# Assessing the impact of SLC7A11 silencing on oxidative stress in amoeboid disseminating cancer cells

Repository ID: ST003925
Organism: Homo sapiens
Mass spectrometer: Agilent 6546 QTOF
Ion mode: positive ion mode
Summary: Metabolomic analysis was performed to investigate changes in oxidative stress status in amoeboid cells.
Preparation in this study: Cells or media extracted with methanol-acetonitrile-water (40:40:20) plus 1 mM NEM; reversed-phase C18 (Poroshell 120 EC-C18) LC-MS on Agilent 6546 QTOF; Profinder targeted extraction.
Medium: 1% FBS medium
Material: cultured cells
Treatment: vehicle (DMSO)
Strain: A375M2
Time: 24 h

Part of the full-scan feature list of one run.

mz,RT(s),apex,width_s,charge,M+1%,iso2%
365.112,1129,1.8e5,6,1,28,-
879.514,1129,7.0e4,7,1,55,32
324.360,1130,3.9e4,13,1,28,-
371.114,1134,1.1e5,6,1,23,4
885.517,1134,4.4e4,7,1,67,22
360.360,1136,3.1e5,4,1,28,4
509.232,1138,6.9e4,7,1,33,9
430.386,1141,1.4e5,6,1,35,5
431.295,1142,3.8e4,7,1,27,8
387.269,1143,6.8e4,8,1,24,7
343.243,1145,4.0e4,7,1,24,-
400.376,1149,4.6e4,6,1,33,-
312.360,1149,4.0e4,7,1,27,-
289.152,1152,4.2e4,8,1,19,5
345.165,1157,5.4e4,6,1,21,-
327.154,1158,4.6e5,9,1,20,3
351.133,1159,1.1e5,7,1,26,5
865.534,1159,4.2e4,7,1,64,27
388.388,1164,4.5e4,6,1,28,-
569.289,1166,9.5e4,14,1,30,8
359.197,1167,1.2e5,6,1,21,7
235.167,1167,5.7e4,7,1,21,-
386.379,1169,2.6e5,27,1,29,-
567.273,1170,3.7e4,7,1,29,-
465.242,1173,3.5e4,6,1,29,-
561.226,1175,1.3e5,6,1,31,9
299.160,1176,2.5e5,8,1,21,3
221.115,1176,9.6e4,8,1,17,-
521.203,1182,1.2e5,5,1,32,7
421.217,1186,5.9e5,5,1,21,5
489.206,1188,1.3e6,5,1,28,5
505.180,1188,3.8e4,6,1,31,14
484.251,1189,4.8e4,6,1,25,9
597.233,1194,4.9e4,6,1,44,-
